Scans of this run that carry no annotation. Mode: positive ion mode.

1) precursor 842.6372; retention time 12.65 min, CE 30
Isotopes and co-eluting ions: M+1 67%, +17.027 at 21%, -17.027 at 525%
strong (>30%): 184.0730
medium (5-30%): 218.9942 158.0587 152.5093

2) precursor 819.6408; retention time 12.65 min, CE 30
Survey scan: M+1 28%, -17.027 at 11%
strong (>30%): 184.0732 146.9820
medium (5-30%): 761.5153 637.5144 615.5355 185.0762 86.0961
weak (<5%): 208.0974

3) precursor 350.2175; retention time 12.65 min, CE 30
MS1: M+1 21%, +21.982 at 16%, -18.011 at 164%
strong (>30%): 110.9354 85.1180 56.9863

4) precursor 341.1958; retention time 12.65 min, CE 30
strong (>30%): 293.9421 100.0870 75.9383 57.0380

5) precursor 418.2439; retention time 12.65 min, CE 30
strong (>30%): 270.7439 243.0605 133.8598 67.6774 66.7825

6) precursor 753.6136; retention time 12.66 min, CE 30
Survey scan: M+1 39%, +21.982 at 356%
strong (>30%): 184.0733
medium (5-30%): 694.5182 613.5205 570.5214 327.2886 86.0965
weak (<5%): 593.7186 297.8862 242.7727

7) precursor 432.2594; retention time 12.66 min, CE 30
strong (>30%): 257.8489 159.0646 136.0528 100.8704

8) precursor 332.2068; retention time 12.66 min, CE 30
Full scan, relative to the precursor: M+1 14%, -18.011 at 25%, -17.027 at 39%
strong (>30%): 224.4016 188.3521 182.2226 179.5210 140.1174 72.9685 54.3357

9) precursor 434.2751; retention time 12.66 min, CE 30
strong (>30%): 296.1955 201.2859 143.2208 88.1123 73.3319 60.1544

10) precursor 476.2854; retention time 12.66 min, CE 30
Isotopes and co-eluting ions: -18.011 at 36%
strong (>30%): 445.7033 166.3326 138.4693 96.9227 85.4918 78.1791 76.5688 52.0578

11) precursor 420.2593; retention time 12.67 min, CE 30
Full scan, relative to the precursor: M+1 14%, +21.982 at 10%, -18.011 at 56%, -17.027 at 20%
strong (>30%): 359.6551 248.9279 93.4512 84.3689 79.0325 55.4753

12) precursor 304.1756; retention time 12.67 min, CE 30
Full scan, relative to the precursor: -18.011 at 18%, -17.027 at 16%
strong (>30%): 169.5568 51.3516

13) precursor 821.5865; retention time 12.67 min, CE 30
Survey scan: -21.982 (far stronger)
strong (>30%): 184.0733
weak (<5%): 86.0962

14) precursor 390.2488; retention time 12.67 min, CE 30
strong (>30%): 149.0234
medium (5-30%): 231.7985 100.0510 71.0852

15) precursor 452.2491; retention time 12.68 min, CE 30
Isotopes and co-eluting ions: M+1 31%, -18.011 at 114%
strong (>30%): 389.0587 237.9104 232.2778 225.1538 133.0861 89.0586

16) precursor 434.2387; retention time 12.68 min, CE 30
strong (>30%): 235.7984 115.0482 88.1118 74.0960 69.9041

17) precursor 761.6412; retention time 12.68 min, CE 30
strong (>30%): 184.0733
medium (5-30%): 185.0765

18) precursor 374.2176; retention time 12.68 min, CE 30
strong (>30%): 316.3315 294.6170 163.2580 132.7690 63.8357 51.7406

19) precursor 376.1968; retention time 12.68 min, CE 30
strong (>30%): 350.0480 129.0961 113.0592 101.9905 97.0652 88.1122

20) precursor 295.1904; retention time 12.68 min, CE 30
strong (>30%): 237.2171 228.0414 225.9722 112.0517

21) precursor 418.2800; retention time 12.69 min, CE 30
strong (>30%): 277.9051 253.7538 148.9409 131.9309 107.1002 52.0812

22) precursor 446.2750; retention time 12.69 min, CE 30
strong (>30%): 142.0585 94.0105 88.1123 76.9022

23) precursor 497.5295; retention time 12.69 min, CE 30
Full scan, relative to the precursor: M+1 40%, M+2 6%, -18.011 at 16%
strong (>30%): 164.2402 163.0897 72.8654 58.5523 53.1960

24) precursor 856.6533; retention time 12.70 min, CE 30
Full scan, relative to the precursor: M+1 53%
strong (>30%): 184.0731
medium (5-30%): 798.6058

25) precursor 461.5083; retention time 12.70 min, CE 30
strong (>30%): 303.4746 111.1170 97.1009 59.0603 58.4154

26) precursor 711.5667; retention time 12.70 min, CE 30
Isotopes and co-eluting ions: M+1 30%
strong (>30%): 570.5468
medium (5-30%): 368.7527 245.7155 74.9680

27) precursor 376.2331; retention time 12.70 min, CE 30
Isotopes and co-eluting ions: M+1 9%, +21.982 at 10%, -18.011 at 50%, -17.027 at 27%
strong (>30%): 181.0499 98.0574 88.1120 54.7301

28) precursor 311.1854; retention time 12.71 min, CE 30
strong (>30%): 113.0034 77.7082 50.7874

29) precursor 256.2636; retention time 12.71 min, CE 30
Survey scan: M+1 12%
strong (>30%): 256.2646
medium (5-30%): 57.1604

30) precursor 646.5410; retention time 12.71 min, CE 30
strong (>30%): 599.6093 591.3939 131.8837 76.9963

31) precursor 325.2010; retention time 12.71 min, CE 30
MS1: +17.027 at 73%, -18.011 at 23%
strong (>30%): 199.3861 170.6073 81.8074 80.1919 54.0834

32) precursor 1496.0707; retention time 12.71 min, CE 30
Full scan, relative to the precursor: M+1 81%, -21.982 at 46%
strong (>30%): 1439.3418 625.5158 589.5222 184.0740
medium (5-30%): 1122.1700

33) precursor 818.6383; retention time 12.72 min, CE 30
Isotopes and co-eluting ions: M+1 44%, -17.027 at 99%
strong (>30%): 184.0731
weak (<5%): 760.5883 383.1920 209.2116

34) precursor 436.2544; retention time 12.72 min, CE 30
strong (>30%): 313.8546 217.6872 179.7000 149.0234 131.3605 96.8983 73.3222 69.8713 58.1116 55.7911

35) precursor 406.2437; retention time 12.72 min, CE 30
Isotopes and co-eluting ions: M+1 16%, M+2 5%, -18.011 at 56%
strong (>30%): 316.1008 207.1002 128.0673 81.1075 72.0701

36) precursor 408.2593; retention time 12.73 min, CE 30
strong (>30%): 294.2894 157.9564 87.7801 58.6706

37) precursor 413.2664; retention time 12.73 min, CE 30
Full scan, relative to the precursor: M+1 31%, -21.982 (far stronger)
strong (>30%): 413.2685 243.6993 213.2200 118.6404 111.1731 94.8180 80.6255

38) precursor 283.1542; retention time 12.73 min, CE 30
strong (>30%): 278.7521 278.7137 165.0073 142.7598 89.4553

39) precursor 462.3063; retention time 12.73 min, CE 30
strong (>30%): 140.8791 123.8543 88.1119 72.9445 59.0599 56.0394

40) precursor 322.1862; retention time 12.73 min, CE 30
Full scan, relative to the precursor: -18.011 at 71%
strong (>30%): 201.0630 160.5270 130.8427 111.2784 84.5759 84.2434 51.8454

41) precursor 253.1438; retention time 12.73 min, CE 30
strong (>30%): 238.9524 141.2731 115.0749 72.9379 51.7707

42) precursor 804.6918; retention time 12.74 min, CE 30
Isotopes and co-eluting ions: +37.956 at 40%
strong (>30%): 184.0717
medium (5-30%): 674.9747 470.0535 88.2487

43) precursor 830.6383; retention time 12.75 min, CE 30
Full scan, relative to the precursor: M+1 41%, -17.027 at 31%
strong (>30%): 184.0732
medium (5-30%): 640.3389 545.0962 426.1640 294.0781 177.0127

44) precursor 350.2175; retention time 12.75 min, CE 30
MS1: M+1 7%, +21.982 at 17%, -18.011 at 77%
strong (>30%): 184.3648 161.6869 101.5249 79.3379 73.3588 54.7002

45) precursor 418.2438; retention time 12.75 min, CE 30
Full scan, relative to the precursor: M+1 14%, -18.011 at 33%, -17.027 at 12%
strong (>30%): 292.6269 235.6239 202.0462 192.2533 88.1119 69.1796

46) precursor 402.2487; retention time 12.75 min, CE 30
strong (>30%): 284.1195 206.8129 102.1274 88.1121

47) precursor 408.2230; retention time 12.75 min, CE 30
strong (>30%): 302.1633 219.7855 194.2390 165.8163 147.8083

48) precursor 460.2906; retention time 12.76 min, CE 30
strong (>30%): 383.3143 377.3105 159.0651 88.1118 65.9121

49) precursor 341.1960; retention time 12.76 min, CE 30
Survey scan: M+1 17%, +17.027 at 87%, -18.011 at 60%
strong (>30%): 262.6424 115.7032 93.4661 93.3256 70.0807 64.8033 60.8084

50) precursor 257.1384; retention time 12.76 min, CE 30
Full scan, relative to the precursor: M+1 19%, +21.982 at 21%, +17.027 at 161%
strong (>30%): 112.0218 96.5894 70.3796 66.7387

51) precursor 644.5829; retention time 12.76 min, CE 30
strong (>30%): 325.2740 89.0597
medium (5-30%): 133.0869 88.9946

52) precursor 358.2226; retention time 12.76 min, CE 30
strong (>30%): 328.7856 182.8289 101.0584 88.1122 70.0062

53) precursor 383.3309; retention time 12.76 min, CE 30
strong (>30%): 383.3308
medium (5-30%): 181.7649 153.8990 115.5947 67.3077 59.1060

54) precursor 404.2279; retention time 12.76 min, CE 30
strong (>30%): 376.4779 288.0334 167.4011 141.0903 138.3964 96.5968 88.1120 72.7801 64.5072 63.2749

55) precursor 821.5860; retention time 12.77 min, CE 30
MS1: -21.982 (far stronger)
strong (>30%): 184.0733
weak (<5%): 638.5195 146.9817 86.0963

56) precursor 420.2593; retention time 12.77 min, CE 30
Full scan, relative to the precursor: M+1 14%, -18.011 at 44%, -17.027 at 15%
strong (>30%): 321.7256 165.4827 112.2214 66.6259

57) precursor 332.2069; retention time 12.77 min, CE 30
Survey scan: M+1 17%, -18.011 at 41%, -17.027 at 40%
strong (>30%): 296.0450 258.2519 166.8842 88.1123

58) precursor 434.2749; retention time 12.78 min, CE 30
strong (>30%): 386.1373 349.4391 153.7665 153.5013 108.6769 97.0647 88.1118 53.4751 50.8418

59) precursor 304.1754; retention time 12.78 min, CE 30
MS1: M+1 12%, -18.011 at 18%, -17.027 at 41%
strong (>30%): 249.1684 189.9481 89.1706 56.0132

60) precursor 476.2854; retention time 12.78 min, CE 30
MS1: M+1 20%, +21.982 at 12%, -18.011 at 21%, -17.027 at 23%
strong (>30%): 324.0138 218.3174 195.5325 140.3109 88.1119 53.9552

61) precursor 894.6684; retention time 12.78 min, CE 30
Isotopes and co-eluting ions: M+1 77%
strong (>30%): 184.0732
medium (5-30%): 703.3682 396.6287 387.6273 310.0846 239.4776 180.5850

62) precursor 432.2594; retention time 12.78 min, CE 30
strong (>30%): 163.9273 153.3709 128.9344 88.1115

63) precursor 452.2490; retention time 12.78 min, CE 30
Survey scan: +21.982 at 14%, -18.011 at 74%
strong (>30%): 269.8481 239.1494 133.0863 67.9959

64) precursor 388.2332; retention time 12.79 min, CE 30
strong (>30%): 166.8403 88.1121 78.9255 63.9454
medium (5-30%): 247.9645

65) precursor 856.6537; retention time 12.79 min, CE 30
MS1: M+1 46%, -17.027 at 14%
strong (>30%): 184.0732
medium (5-30%): 798.5944

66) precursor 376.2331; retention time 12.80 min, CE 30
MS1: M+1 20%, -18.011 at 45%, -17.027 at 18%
strong (>30%): 99.0447 88.1120 86.0686 84.9884

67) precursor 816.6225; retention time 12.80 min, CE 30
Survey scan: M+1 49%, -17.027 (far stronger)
strong (>30%): 589.5185
medium (5-30%): 617.5543 590.5255 265.2532 184.0730 170.0574

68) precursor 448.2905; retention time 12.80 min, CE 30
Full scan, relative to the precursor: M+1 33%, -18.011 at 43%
strong (>30%): 350.8698 278.7198 147.9486 117.8400 88.1119

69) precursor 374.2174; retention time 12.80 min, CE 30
strong (>30%): 95.4997 88.1123 59.7641 55.5303

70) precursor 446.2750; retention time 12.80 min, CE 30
strong (>30%): 193.6022 128.5132 101.7559 88.1122 81.4543 79.0543 53.7863

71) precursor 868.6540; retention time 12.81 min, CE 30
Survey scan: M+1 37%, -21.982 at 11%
strong (>30%): 184.0732
medium (5-30%): 810.6016 116.0495
weak (<5%): 498.9667 477.7657 205.9844 198.2556

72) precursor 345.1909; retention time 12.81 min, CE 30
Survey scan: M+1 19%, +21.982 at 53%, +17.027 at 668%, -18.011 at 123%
strong (>30%): 261.7146 107.0688 78.6602 74.8872

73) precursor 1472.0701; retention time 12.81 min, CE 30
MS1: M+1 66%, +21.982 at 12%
strong (>30%): 743.9063 628.5408 627.5352 564.5048 563.5009 245.8493

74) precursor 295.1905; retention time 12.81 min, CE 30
strong (>30%): 179.0532 123.0811 120.6599 55.7720

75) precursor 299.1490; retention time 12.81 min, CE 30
strong (>30%): 123.9386 55.7911

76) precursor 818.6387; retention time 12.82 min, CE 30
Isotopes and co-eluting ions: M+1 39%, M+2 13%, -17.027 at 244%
strong (>30%): 184.0732
medium (5-30%): 760.5884 591.5272 590.5215 589.5178
weak (<5%): 791.6302 170.0578 132.8695

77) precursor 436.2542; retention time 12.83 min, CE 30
strong (>30%): 359.5496 182.2571 167.0333 149.0238 59.5776
medium (5-30%): 102.1820 93.7090 73.6580 62.3456

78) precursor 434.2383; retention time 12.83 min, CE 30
strong (>30%): 400.3624 399.7594 343.1346 88.1121 55.9047

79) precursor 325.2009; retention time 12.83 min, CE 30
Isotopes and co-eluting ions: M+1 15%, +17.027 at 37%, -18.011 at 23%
strong (>30%): 241.7235 138.8951 135.1382 85.9244

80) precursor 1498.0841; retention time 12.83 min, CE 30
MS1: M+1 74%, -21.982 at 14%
strong (>30%): 627.5334 589.5179
medium (5-30%): 723.0894 590.5243 376.0906 267.0034 184.0735

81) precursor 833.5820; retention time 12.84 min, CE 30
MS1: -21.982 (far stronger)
strong (>30%): 774.5104 650.5215 617.5536 146.9817
medium (5-30%): 833.5900 773.4963 649.5218 628.5417 615.5615 184.0744

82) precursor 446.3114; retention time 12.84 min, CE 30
strong (>30%): 437.6052 312.5448 208.1726 108.0074 88.1117

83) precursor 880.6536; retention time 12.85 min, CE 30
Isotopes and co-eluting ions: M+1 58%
strong (>30%): 184.0732
medium (5-30%): 772.0552 254.0195 226.7568

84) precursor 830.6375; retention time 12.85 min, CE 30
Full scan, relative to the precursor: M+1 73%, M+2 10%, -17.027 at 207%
strong (>30%): 184.0729
medium (5-30%): 772.5815 635.2088 169.0464
weak (<5%): 161.0016

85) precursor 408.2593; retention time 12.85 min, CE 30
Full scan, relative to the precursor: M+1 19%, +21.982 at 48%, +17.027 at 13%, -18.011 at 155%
strong (>30%): 275.0764 198.1286 197.8870 187.6950 181.3649 157.3748 95.2786 91.7646 75.6937 52.1719

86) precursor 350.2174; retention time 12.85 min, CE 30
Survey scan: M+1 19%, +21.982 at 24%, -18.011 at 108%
strong (>30%): 310.2997 155.8358 73.9974 58.0337

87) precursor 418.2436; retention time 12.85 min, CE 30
strong (>30%): 366.1791 150.1530 97.0650 87.9962

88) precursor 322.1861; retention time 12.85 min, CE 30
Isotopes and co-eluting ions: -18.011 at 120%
strong (>30%): 206.1895 83.8778 77.6219 76.3299 73.5994 52.5836

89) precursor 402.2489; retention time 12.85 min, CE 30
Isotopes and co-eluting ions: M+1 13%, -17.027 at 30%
strong (>30%): 176.9144 115.1994 97.2350 88.1118 53.7911

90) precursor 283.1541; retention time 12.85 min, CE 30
strong (>30%): 160.1061 127.0025 119.9854 51.9470

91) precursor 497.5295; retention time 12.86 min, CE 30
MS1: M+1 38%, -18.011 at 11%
strong (>30%): 471.2556 274.2910 272.7669 260.9734 111.1175 103.1035 97.1011 83.0851 57.0698

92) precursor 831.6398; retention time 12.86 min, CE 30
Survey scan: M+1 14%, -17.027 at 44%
strong (>30%): 649.5110 184.0733 146.9813
medium (5-30%): 773.5071 627.5340 589.5215 426.0632 390.6984 185.0774 102.1276

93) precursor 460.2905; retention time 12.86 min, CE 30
strong (>30%): 306.5698 159.0662 133.9211 88.1123 67.4394

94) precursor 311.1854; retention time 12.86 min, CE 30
strong (>30%): 287.3207 209.5828 155.2505 85.4492 83.3493 80.0254 72.7324 52.4638

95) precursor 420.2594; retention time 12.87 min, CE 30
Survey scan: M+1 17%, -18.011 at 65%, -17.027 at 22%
strong (>30%): 264.7007 212.8768 180.5823 67.8018 64.6185 55.8742 51.0770

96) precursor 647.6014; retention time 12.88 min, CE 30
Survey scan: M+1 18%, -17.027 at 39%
strong (>30%): 367.0578 112.1200 111.1174 97.1013 85.1010

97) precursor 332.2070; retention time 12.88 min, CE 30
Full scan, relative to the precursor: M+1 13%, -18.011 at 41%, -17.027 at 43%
strong (>30%): 208.5426 182.1604 152.1428 121.6372 118.1405

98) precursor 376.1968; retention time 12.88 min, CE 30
strong (>30%): 266.1493 99.0438 97.0646 92.9366

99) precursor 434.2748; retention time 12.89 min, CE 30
strong (>30%): 249.8286 179.1888 98.1510 68.5960 68.4877

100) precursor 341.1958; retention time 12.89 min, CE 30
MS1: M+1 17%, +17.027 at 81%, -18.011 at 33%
strong (>30%): 123.7965 119.0749 98.2912 97.8806 50.2070

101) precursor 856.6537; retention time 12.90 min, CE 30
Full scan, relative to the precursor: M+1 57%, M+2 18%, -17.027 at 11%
strong (>30%): 184.0731
medium (5-30%): 798.6087

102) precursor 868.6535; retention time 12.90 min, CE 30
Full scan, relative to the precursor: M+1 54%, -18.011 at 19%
strong (>30%): 184.0732
medium (5-30%): 810.6028

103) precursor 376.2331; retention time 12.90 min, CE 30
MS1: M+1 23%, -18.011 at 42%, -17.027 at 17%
strong (>30%): 155.4698 101.6512 97.0650 88.1120 68.8396 60.6121

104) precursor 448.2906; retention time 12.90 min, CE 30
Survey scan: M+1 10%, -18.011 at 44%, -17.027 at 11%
strong (>30%): 416.4567 375.4248 113.0603 110.1307 88.1119

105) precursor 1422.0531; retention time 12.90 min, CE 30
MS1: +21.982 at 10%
strong (>30%): 590.5220 589.5182 552.5076 551.5031
medium (5-30%): 569.1053 490.4001

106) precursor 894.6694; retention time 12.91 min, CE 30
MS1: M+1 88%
strong (>30%): 184.0736
medium (5-30%): 806.9507 202.6258 114.9834 113.2197 111.3289

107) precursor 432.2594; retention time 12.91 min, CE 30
strong (>30%): 347.9145 301.9916 135.9230 102.1284 88.1123 63.9786

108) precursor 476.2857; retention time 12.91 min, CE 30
strong (>30%): 87.1828 74.8210 74.3473 74.0965 59.0603 51.1823

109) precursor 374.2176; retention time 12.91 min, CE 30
strong (>30%): 251.1205 219.1193 102.1286 88.1118

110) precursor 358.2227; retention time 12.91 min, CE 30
strong (>30%): 176.1338 120.9843 108.9818 88.1118

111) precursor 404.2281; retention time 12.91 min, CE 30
strong (>30%): 347.4259 316.6421 153.5898 151.6147 93.8808 89.1573 88.1120

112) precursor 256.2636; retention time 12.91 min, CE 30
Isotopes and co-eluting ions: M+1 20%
strong (>30%): 256.2639
medium (5-30%): 193.6686 190.5770 111.0436 86.1080 57.3965

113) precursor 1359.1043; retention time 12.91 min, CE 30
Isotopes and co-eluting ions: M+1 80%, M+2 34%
strong (>30%): 1132.4772 638.8322 590.5296 589.5159 220.2280

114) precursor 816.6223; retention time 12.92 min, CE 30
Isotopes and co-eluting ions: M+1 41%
strong (>30%): 589.5187
medium (5-30%): 617.5563 590.5272 265.2524 184.0748 170.0575 146.9827
weak (<5%): 181.1894 136.8312 97.1008

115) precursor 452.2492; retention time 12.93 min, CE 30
strong (>30%): 370.4301 89.0594 71.8398 67.1835 51.4082

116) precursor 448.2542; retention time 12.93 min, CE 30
strong (>30%): 88.1119 59.0604
medium (5-30%): 283.8760 132.7722 132.5478 128.8008 65.8773 58.2023 50.6386

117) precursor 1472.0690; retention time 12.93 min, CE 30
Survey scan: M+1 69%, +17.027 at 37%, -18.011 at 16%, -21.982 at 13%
strong (>30%): 601.5187 589.5194
medium (5-30%): 762.4600 184.0738

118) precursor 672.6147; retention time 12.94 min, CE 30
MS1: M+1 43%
strong (>30%): 210.8774 133.0861 128.8865 89.0599

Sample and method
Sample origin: Caenorhabditis elegans
MS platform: Thermo Orbitrap ID-X Tribrid
Study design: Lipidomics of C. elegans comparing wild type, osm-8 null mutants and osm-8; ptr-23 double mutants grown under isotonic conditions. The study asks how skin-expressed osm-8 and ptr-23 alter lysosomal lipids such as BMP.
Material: whole worms (day 1 adults)
Method: positive mode lipidomics, C18
Medium: NGM plates with OP50, 51 mM NaCl
Genotype: wild type
Time: day 1 adult
Dataset: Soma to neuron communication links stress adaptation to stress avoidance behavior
